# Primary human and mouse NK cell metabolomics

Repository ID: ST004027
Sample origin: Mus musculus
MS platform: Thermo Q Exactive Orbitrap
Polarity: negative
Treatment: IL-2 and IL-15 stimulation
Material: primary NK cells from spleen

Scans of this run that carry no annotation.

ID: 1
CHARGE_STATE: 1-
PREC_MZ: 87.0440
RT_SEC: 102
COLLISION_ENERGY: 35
51.483; 2%
53.241; 1%
87.044; 100%

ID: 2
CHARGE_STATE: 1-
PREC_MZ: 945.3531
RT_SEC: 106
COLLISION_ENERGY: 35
78.958; 100%
97.901; 19%
421.158; 19%
437.298; 19%

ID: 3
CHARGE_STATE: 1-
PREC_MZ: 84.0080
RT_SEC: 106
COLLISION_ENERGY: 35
51.813; 73%
63.083; 71%
84.008; 100%

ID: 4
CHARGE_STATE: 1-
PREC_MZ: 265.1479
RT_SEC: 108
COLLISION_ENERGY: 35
96.959; 99%
265.148; 100%

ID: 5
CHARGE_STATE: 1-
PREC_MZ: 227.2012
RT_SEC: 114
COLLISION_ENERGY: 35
91.078; 1%
227.202; 100%

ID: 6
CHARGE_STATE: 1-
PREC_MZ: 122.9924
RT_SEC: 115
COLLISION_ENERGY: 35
60.992; 100%

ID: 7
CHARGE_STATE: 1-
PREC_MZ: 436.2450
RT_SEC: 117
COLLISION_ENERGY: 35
60.992; 14%
374.245; 100%

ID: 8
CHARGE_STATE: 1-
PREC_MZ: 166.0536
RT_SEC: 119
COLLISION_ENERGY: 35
68.995; 3%
79.956; 34%
80.964; 3%
166.054; 100%

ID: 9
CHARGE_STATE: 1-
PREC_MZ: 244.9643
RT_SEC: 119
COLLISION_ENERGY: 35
57.033; 64%
60.992; 100%
74.059; 37%
87.007; 89%
121.011; 38%
131.057; 37%

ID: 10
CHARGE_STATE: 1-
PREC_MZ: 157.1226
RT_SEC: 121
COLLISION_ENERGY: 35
157.123; 100%

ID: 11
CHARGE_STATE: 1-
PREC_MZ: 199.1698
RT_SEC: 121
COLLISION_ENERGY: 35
58.993; 7%
68.994; 7%
75.008; 3%
83.049; 2%
128.996; 32%
146.986; 2%
155.106; 1%
172.023; 1%
199.170; 100%

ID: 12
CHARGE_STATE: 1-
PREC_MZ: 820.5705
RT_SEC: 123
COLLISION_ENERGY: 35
78.958; 28%
91.077; 7%
125.000; 47%
152.995; 7%
163.016; 9%
179.010; 10%
253.218; 5%
255.233; 87%
281.249; 100%
282.253; 4%
